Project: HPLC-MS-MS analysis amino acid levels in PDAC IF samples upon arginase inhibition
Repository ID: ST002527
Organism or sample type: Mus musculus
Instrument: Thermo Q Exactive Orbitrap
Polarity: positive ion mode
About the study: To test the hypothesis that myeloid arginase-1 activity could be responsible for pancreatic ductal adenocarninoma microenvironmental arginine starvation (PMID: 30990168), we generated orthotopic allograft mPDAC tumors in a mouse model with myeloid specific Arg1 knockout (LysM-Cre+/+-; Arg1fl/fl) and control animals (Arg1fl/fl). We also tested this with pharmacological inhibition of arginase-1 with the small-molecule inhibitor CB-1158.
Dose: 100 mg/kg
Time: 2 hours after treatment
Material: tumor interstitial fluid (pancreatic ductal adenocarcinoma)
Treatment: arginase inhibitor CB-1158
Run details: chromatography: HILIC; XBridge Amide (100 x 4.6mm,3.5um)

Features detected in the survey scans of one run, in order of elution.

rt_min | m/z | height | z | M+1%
4.30 | 203.008 | 8.9e4 | - | -
4.30 | 206.027 | 5.7e4 | - | -
4.30 | 106.086 | 4.4e4 | - | -
4.30 | 280.954 | 4.2e4 | - | -
4.30 | 270.885 | 4.0e4 | - | -
4.30 | 305.136 | 3.8e4 | - | -
4.33 | 290.243 | 1.4e5 | - | -
4.33 | 61.029 | 6.9e4 | - | -
4.33 | 319.172 | 6.5e4 | - | -
4.33 | 158.165 | 5.9e4 | - | -
4.33 | 197.960 | 5.5e4 | - | -
4.33 | 272.233 | 3.6e4 | - | -
4.35 | 218.943 | 5.1e5 | 1 | 5
4.35 | 202.969 | 3.3e5 | - | -
4.35 | 80.948 | 2.0e5 | - | -
4.35 | 335.146 | 1.5e5 | - | -
4.35 | 186.995 | 1.4e5 | - | -
4.35 | 170.129 | 1.3e5 | - | -
4.35 | 192.148 | 7.9e4 | - | -
4.35 | 75.044 | 7.6e4 | - | -
4.35 | 121.974 | 5.8e4 | - | -
4.35 | 284.972 | 5.2e4 | - | -
4.35 | 148.097 | 3.9e4 | - | -
4.35 | 240.953 | 3.4e4 | - | -
4.35 | 84.044 | 3.2e4 | - | -
4.38 | 184.181 | 1.5e5 | - | -
4.38 | 75.076 | 1.4e5 | - | -
4.38 | 248.170 | 1.1e5 | - | -
4.38 | 122.964 | 9.7e4 | - | -
4.38 | 300.946 | 7.4e4 | - | -
4.38 | 102.091 | 5.8e4 | - | -
4.40 | 104.992 | 7.1e5 | - | -
4.40 | 113.107 | 1.1e5 | - | -
4.40 | 316.920 | 5.6e4 | - | -
4.40 | 259.213 | 3.4e4 | - | -
4.40 | 247.094 | 3.3e4 | - | -
4.42 | 117.113 | 1.8e5 | - | -
4.42 | 290.127 | 1.2e5 | - | -
4.42 | 291.120 | 9.0e4 | - | -
4.42 | 275.146 | 5.4e4 | - | -
4.42 | 75.057 | 4.5e4 | - | -
4.42 | 301.223 | 3.9e4 | - | -
4.42 | 194.117 | 3.8e4 | - | -
4.45 | 230.115 | 7.3e5 | 1 | 9
4.45 | 206.982 | 1.6e5 | - | -
4.45 | 220.941 | 7.3e4 | - | -
4.45 | 175.034 | 5.9e4 | - | -
4.52 | 453.209 | 4.5e5 | 1 | 15
4.52 | 388.253 | 3.6e5 | 1 | 17
4.52 | 432.279 | 2.7e5 | 1 | 21
4.52 | 497.235 | 2.2e5 | 1 | 18
4.52 | 476.306 | 2.0e5 | 1 | 20
4.52 | 191.008 | 1.6e5 | - | -
4.52 | 233.201 | 1.5e5 | - | -
4.52 | 155.087 | 6.3e4 | - | -
4.54 | 321.130 | 8.0e5 | 1 | 14
4.54 | 365.156 | 6.3e5 | 1 | 14
4.54 | 409.182 | 5.2e5 | 1 | 16
4.54 | 344.227 | 4.3e5 | 1 | 14
4.54 | 349.183 | 1.2e5 | - | -
4.54 | 393.209 | 8.4e4 | - | -
4.54 | 301.205 | 7.7e4 | - | -
4.54 | 437.235 | 4.5e4 | - | -
4.57 | 305.157 | 3.7e5 | 1 | 14
4.57 | 279.102 | 6.5e4 | - | -
4.59 | 261.131 | 5.6e5 | - | -
4.59 | 114.091 | 2.1e5 | - | -
4.59 | 153.090 | 1.8e5 | - | -
4.59 | 192.231 | 6.0e4 | - | -
4.59 | 235.076 | 3.4e4 | - | -
4.59 | 151.086 | 3.3e4 | - | -
4.62 | 158.154 | 1.5e5 | - | -
4.62 | 253.175 | 3.5e4 | - | -
4.64 | 81.046 | 6.3e4 | - | -
4.67 | 217.104 | 4.6e5 | 1 | 9
4.67 | 233.078 | 4.1e5 | 1 | 9
4.67 | 225.029 | 1.6e5 | - | -
4.67 | 302.243 | 1.0e5 | - | -
4.67 | 83.058 | 9.6e4 | - | -
4.67 | 297.202 | 8.6e4 | - | -
4.67 | 262.134 | 6.8e4 | - | -
4.67 | 172.152 | 5.6e4 | - | -
4.67 | 354.235 | 4.6e4 | - | -
4.67 | 175.152 | 4.4e4 | - | -
4.67 | 192.174 | 3.8e4 | - | -
4.67 | 192.061 | 3.8e4 | - | -
4.67 | 141.066 | 3.6e4 | - | -
4.69 | 184.003 | 1.2e5 | - | -
4.69 | 250.201 | 3.8e4 | - | -
4.71 | 468.183 | 2.4e5 | - | -
4.71 | 192.150 | 1.8e5 | - | -
4.71 | 194.163 | 9.7e4 | - | -
4.71 | 485.210 | 5.0e4 | - | -
4.71 | 193.157 | 4.9e4 | - | -
4.71 | 192.190 | 3.9e4 | - | -
4.71 | 192.129 | 3.7e4 | - | -
4.71 | 253.164 | 3.5e4 | - | -
4.74 | 453.343 | 7.8e5 | 1 | 27
4.74 | 398.312 | 5.6e5 | 1 | 19
4.74 | 491.299 | 4.8e5 | 1 | 24
4.74 | 192.151 | 1.9e5 | - | -
4.74 | 130.159 | 1.6e5 | - | -
4.74 | 192.167 | 1.4e5 | - | -
4.74 | 470.369 | 1.2e5 | - | -
4.76 | 362.241 | 2.9e5 | - | -
4.76 | 459.351 | 4.2e4 | - | -
4.76 | 236.166 | 3.3e4 | - | -
4.76 | 193.159 | 3.2e4 | - | -
4.76 | 183.113 | 3.2e4 | - | -
4.84 | 138.091 | 6.1e4 | - | -
4.84 | 208.154 | 6.0e4 | - | -
4.84 | 212.118 | 3.7e4 | - | -
4.84 | 192.130 | 3.7e4 | - | -
4.86 | 213.123 | 3.9e4 | - | -
4.91 | 144.982 | 5.6e5 | - | -
4.91 | 146.980 | 2.2e5 | - | -
4.91 | 110.071 | 6.4e4 | - | -
4.91 | 96.056 | 5.0e4 | - | -
4.91 | 134.071 | 4.2e4 | - | -
4.93 | 168.123 | 4.1e4 | - | -
4.93 | 414.215 | 3.7e4 | - | -
4.93 | 285.211 | 3.3e4 | - | -
4.96 | 96.064 | 7.8e4 | - | -
4.96 | 86.024 | 3.3e4 | - | -
4.98 | 340.259 | 3.2e5 | - | -
4.98 | 101.071 | 3.0e5 | - | -
4.98 | 116.107 | 8.9e4 | - | -
4.98 | 253.133 | 5.5e4 | - | -
4.98 | 273.228 | 5.1e4 | - | -
4.98 | 363.244 | 5.0e4 | - | -
4.98 | 180.109 | 4.1e4 | - | -
5.01 | 124.087 | 5.0e5 | 1 | 7
5.01 | 328.232 | 4.2e4 | - | -
5.01 | 349.162 | 3.6e4 | - | -
5.01 | 309.869 | 3.3e4 | - | -
5.06 | 325.843 | 8.2e4 | - | -
5.06 | 242.864 | 4.9e4 | - | -
5.06 | 426.794 | 3.3e4 | - | -
5.08 | 240.866 | 2.2e5 | - | -
5.08 | 224.892 | 1.8e5 | - | -
5.08 | 208.918 | 7.1e4 | - | -
5.08 | 341.817 | 5.8e4 | - | -
5.08 | 282.850 | 5.1e4 | - | -
5.08 | 184.060 | 5.0e4 | - | -
5.08 | 110.060 | 4.8e4 | - | -
5.08 | 148.993 | 4.6e4 | - | -
5.10 | 107.967 | 7.2e4 | - | -
5.10 | 438.378 | 4.7e4 | - | -
5.10 | 444.331 | 3.2e4 | - | -
5.13 | 127.123 | 5.1e4 | - | -
5.13 | 100.039 | 4.2e4 | - | -
5.15 | 123.941 | 4.0e5 | - | -
5.15 | 141.913 | 1.8e5 | - | -
5.15 | 271.806 | 1.0e5 | - | -
5.15 | 372.258 | 9.3e4 | - | -
5.15 | 298.824 | 9.2e4 | - | -
5.15 | 393.188 | 6.8e4 | - | -
5.15 | 173.078 | 6.2e4 | - | -
5.15 | 196.964 | 5.3e4 | - | -
5.15 | 255.832 | 4.5e4 | - | -
5.15 | 164.967 | 4.5e4 | - | -
5.15 | 229.141 | 4.3e4 | - | -
5.15 | 143.081 | 4.2e4 | - | -
5.15 | 280.096 | 4.1e4 | - | -
5.15 | 316.796 | 3.5e4 | - | -
5.15 | 193.002 | 3.3e4 | - | -
5.18 | 96.922 | 7.3e5 | - | -
5.18 | 265.131 | 5.4e5 | - | -
5.18 | 372.347 | 3.1e5 | 1 | 26
5.18 | 213.847 | 2.5e5 | - | -
5.18 | 374.362 | 2.4e5 | - | -
5.18 | 197.873 | 2.1e5 | - | -
5.18 | 207.124 | 2.0e5 | - | -
5.18 | 80.948 | 1.9e5 | - | -
5.18 | 356.352 | 1.2e5 | - | -
5.18 | 215.845 | 1.1e5 | - | -
5.18 | 287.779 | 1.0e5 | - | -
5.18 | 170.854 | 1.0e5 | - | -
5.18 | 273.803 | 9.6e4 | - | -
5.18 | 172.097 | 9.4e4 | - | -
5.18 | 245.115 | 8.9e4 | - | -
5.18 | 437.214 | 8.7e4 | - | -
5.18 | 289.777 | 8.6e4 | - | -
5.18 | 199.870 | 8.5e4 | - | -
5.18 | 181.899 | 8.4e4 | - | -
5.18 | 212.938 | 8.4e4 | - | -
5.18 | 82.945 | 6.5e4 | - | -
5.18 | 166.097 | 6.5e4 | - | -
5.18 | 360.347 | 6.1e4 | - | -
5.18 | 230.140 | 5.6e4 | - | -
5.18 | 165.113 | 5.5e4 | - | -
5.18 | 141.102 | 5.0e4 | - | -
5.18 | 394.352 | 5.0e4 | - | -
5.18 | 226.180 | 4.7e4 | - | -
5.18 | 194.855 | 4.5e4 | - | -
5.18 | 137.071 | 4.4e4 | - | -
5.18 | 267.129 | 4.4e4 | - | -
5.18 | 181.169 | 4.4e4 | - | -
5.18 | 482.404 | 4.2e4 | - | -
5.18 | 123.092 | 4.1e4 | - | -
5.18 | 137.948 | 4.0e4 | - | -
5.18 | 139.123 | 3.9e4 | - | -
5.18 | 125.082 | 3.8e4 | - | -
5.18 | 156.984 | 3.7e4 | - | -
5.18 | 125.107 | 3.5e4 | - | -
5.18 | 134.167 | 3.4e4 | - | -
5.18 | 452.394 | 3.3e4 | - | -
5.18 | 129.066 | 3.1e4 | - | -
5.20 | 122.081 | 8.0e5 | - | -
5.20 | 330.336 | 4.8e5 | 1 | 21
5.20 | 100.076 | 2.1e5 | - | -
5.20 | 316.320 | 1.3e5 | - | -
5.20 | 416.285 | 1.2e5 | - | -
5.20 | 344.315 | 9.2e4 | - | -
5.20 | 328.320 | 7.4e4 | - | -
5.20 | 481.240 | 7.3e4 | - | -
5.20 | 102.034 | 7.0e4 | - | -
5.20 | 111.066 | 4.7e4 | - | -
5.20 | 150.055 | 4.4e4 | - | -
5.20 | 126.077 | 3.5e4 | - | -
5.23 | 460.310 | 1.1e5 | - | -
5.23 | 318.300 | 8.4e4 | - | -
5.23 | 182.081 | 6.5e4 | - | -
5.25 | 288.289 | 2.7e5 | - | -
5.25 | 314.217 | 1.9e5 | - | -
5.25 | 232.190 | 1.9e5 | - | -
5.25 | 358.242 | 1.7e5 | - | -
5.25 | 214.180 | 1.7e5 | - | -
5.25 | 343.188 | 1.4e5 | - | -
5.25 | 156.138 | 8.4e4 | - | -
5.25 | 466.173 | 5.9e4 | - | -
5.25 | 415.276 | 5.6e4 | - | -
5.25 | 83.088 | 3.9e4 | - | -
5.27 | 370.258 | 8.2e5 | 1 | 21
5.27 | 431.239 | 6.7e5 | - | -
5.27 | 360.362 | 5.3e5 | 1 | 23
5.27 | 174.149 | 4.8e5 | - | -
5.27 | 214.253 | 4.6e5 | - | -
5.27 | 270.315 | 4.3e5 | - | -
5.27 | 459.487 | 3.7e5 | - | -
5.27 | 456.403 | 3.5e5 | - | -
5.27 | 402.358 | 3.3e5 | 1 | 30
5.27 | 452.373 | 3.3e5 | 1 | 25
5.27 | 298.346 | 3.2e5 | - | -
5.27 | 96.802 | 3.2e5 | - | -
5.27 | 454.389 | 3.1e5 | - | -
5.27 | 299.161 | 2.9e5 | - | -
5.27 | 286.310 | 2.7e5 | 1 | 18
5.27 | 242.284 | 2.7e5 | - | -
5.27 | 430.390 | 2.1e5 | - | -
5.27 | 446.294 | 2.1e5 | - | -
5.27 | 414.356 | 1.9e5 | - | -
5.27 | 326.377 | 1.9e5 | - | -
5.27 | 402.269 | 1.8e5 | - | -
5.27 | 313.321 | 1.7e5 | - | -
5.27 | 306.256 | 1.7e5 | - | -
5.27 | 318.278 | 1.7e5 | - | -
5.27 | 334.309 | 1.7e5 | - | -
5.27 | 432.191 | 1.6e5 | 1 | 37
5.27 | 314.341 | 1.6e5 | - | -
5.27 | 246.152 | 1.5e5 | - | -
5.27 | 302.305 | 1.4e5 | - | -
5.27 | 243.099 | 1.3e5 | - | -
5.27 | 184.073 | 1.3e5 | - | -
5.27 | 490.321 | 1.2e5 | - | -
5.27 | 467.224 | 1.2e5 | - | -
5.27 | 206.982 | 1.1e5 | - | -
5.27 | 335.221 | 1.1e5 | - | -
5.27 | 299.149 | 1.1e5 | - | -
5.27 | 438.341 | 1.0e5 | - | -
5.27 | 423.197 | 1.0e5 | - | -
5.27 | 469.195 | 9.8e4 | - | -
5.27 | 482.369 | 9.1e4 | - | -
5.27 | 274.274 | 9.1e4 | - | -
5.27 | 379.173 | 8.4e4 | - | -
5.27 | 466.373 | 8.1e4 | - | -
5.27 | 193.156 | 7.9e4 | - | -
5.27 | 408.222 | 6.5e4 | - | -
5.27 | 372.274 | 6.2e4 | - | -
5.27 | 416.372 | 6.0e4 | - | -
5.27 | 362.759 | 5.5e4 | - | -
5.27 | 187.144 | 4.0e4 | - | -
5.27 | 292.211 | 3.8e4 | - | -
5.27 | 400.305 | 3.7e4 | - | -
5.27 | 139.086 | 3.5e4 | - | -
5.27 | 83.032 | 3.3e4 | - | -
5.30 | 453.209 | 7.7e5 | 1 | 18
5.30 | 409.183 | 7.6e5 | 1 | 17
5.30 | 476.306 | 6.8e5 | 1 | 22
5.30 | 200.237 | 5.9e5 | - | -
5.30 | 497.235 | 4.7e5 | - | -
5.30 | 283.175 | 3.9e5 | - | -
5.30 | 268.203 | 3.3e5 | - | -
5.30 | 217.057 | 2.8e5 | - | -
5.30 | 285.290 | 2.7e5 | - | -
5.30 | 467.248 | 2.7e5 | 1 | 21
5.30 | 244.263 | 1.7e5 | - | -
5.30 | 431.177 | 1.6e5 | - | -
5.30 | 446.325 | 1.3e5 | - | -
5.30 | 252.230 | 1.2e5 | - | -
5.30 | 218.190 | 1.2e5 | - | -
5.30 | 399.358 | 1.1e5 | - | -
5.30 | 241.191 | 1.0e5 | - | -
5.30 | 231.072 | 1.0e5 | - | -
5.30 | 249.083 | 9.3e4 | - | -
5.30 | 272.294 | 9.0e4 | - | -
5.30 | 191.008 | 8.7e4 | - | -
5.30 | 327.201 | 7.4e4 | - | -
5.30 | 403.208 | 6.6e4 | - | -
5.30 | 317.211 | 6.5e4 | - | -
5.30 | 288.300 | 5.9e4 | - | -
5.30 | 125.000 | 4.4e4 | - | -
5.32 | 379.248 | 1.3e5 | 2 | 38
5.32 | 393.209 | 9.2e4 | - | -
5.32 | 287.038 | 6.2e4 | - | -
5.34 | 212.149 | 4.8e5 | - | -
5.34 | 371.326 | 4.3e5 | 1 | 20
5.34 | 261.131 | 4.3e5 | - | -
5.34 | 422.325 | 3.1e5 | - | -
5.34 | 305.157 | 2.8e5 | - | -
5.34 | 401.261 | 2.7e5 | 2 | 33
5.34 | 423.274 | 2.3e5 | 2 | 49
5.34 | 349.183 | 1.4e5 | - | -
5.34 | 188.066 | 1.2e5 | - | -
5.34 | 420.310 | 7.8e4 | - | -
5.34 | 374.326 | 7.7e4 | - | -
5.34 | 411.726 | 6.4e4 | - | -
5.34 | 229.199 | 4.4e4 | - | -
5.34 | 204.105 | 4.2e4 | - | -
5.37 | 217.104 | 5.7e5 | 1 | 6
5.37 | 288.253 | 1.8e5 | - | -
5.37 | 445.285 | 1.3e5 | 2 | 80
5.37 | 185.165 | 8.0e4 | - | -
5.37 | 455.752 | 6.8e4 | - | -
5.37 | 316.284 | 5.6e4 | - | -
5.37 | 163.133 | 4.9e4 | - | -
5.37 | 133.086 | 4.2e4 | - | -
5.37 | 320.206 | 3.9e4 | - | -
5.37 | 114.055 | 3.6e4 | - | -
5.39 | 253.133 | 3.6e5 | - | -
5.39 | 489.314 | 2.7e5 | 2 | 45
5.39 | 467.300 | 2.5e5 | 2 | 54
5.39 | 456.416 | 1.9e5 | 1 | 35
5.39 | 164.082 | 1.9e5 | - | -
5.39 | 212.938 | 1.8e5 | - | -
5.39 | 228.173 | 1.7e5 | - | -
5.39 | 386.326 | 1.5e5 | - | -
5.39 | 209.165 | 1.5e5 | - | -
5.39 | 196.964 | 1.4e5 | - | -
5.39 | 440.309 | 1.3e5 | - | -
5.39 | 445.290 | 1.1e5 | - | -
5.39 | 206.139 | 8.4e4 | - | -
5.39 | 119.060 | 7.5e4 | - | -
5.39 | 143.081 | 6.0e4 | - | -
5.39 | 477.765 | 5.8e4 | - | -
5.39 | 79.041 | 5.4e4 | - | -
5.39 | 418.243 | 5.0e4 | - | -
5.39 | 361.175 | 4.4e4 | - | -
5.39 | 287.207 | 3.2e4 | - | -
5.42 | 396.310 | 7.1e5 | 1 | 26
5.42 | 151.096 | 6.6e5 | 1 | 7
5.42 | 168.123 | 2.7e5 | - | -
5.42 | 198.010 | 6.9e4 | - | -
5.42 | 71.306 | 4.8e4 | - | -
5.42 | 315.133 | 4.8e4 | - | -
5.42 | 181.037 | 3.8e4 | - | -
5.42 | 158.081 | 3.8e4 | - | -
5.42 | 143.118 | 3.4e4 | - | -
5.42 | 125.107 | 3.2e4 | - | -
5.42 | 399.248 | 3.2e4 | - | -
5.44 | 208.154 | 3.4e5 | 1 | 14
5.44 | 123.070 | 6.2e4 | - | -
5.44 | 110.071 | 4.5e4 | - | -
5.46 | 173.078 | 6.6e5 | 1 | 8
5.46 | 394.294 | 5.1e5 | 1 | 22
5.46 | 272.185 | 2.1e5 | - | -
5.46 | 185.128 | 1.8e5 | - | -
5.46 | 114.893 | 1.4e5 | - | -
5.46 | 243.181 | 9.1e4 | - | -
5.46 | 286.248 | 5.8e4 | - | -
5.46 | 213.934 | 3.9e4 | - | -
5.46 | 412.268 | 3.8e4 | - | -
5.46 | 127.123 | 3.8e4 | - | -
5.46 | 209.201 | 3.7e4 | - | -
5.46 | 116.891 | 3.4e4 | - | -
5.49 | 299.305 | 1.5e5 | - | -
5.49 | 351.297 | 9.5e4 | - | -
5.49 | 184.181 | 7.6e4 | - | -
5.49 | 223.084 | 5.2e4 | - | -
5.49 | 202.216 | 5.0e4 | - | -
5.49 | 494.360 | 4.6e4 | - | -
5.49 | 236.915 | 3.8e4 | - | -
5.49 | 83.052 | 3.7e4 | - | -
5.49 | 410.266 | 3.6e4 | - | -
5.51 | 112.896 | 4.8e5 | - | -
5.51 | 176.992 | 2.2e5 | - | -
5.51 | 192.966 | 2.1e5 | - | -
5.51 | 367.271 | 1.8e5 | - | -
5.51 | 441.331 | 1.6e5 | 1 | 28
5.51 | 268.263 | 1.1e5 | - | -
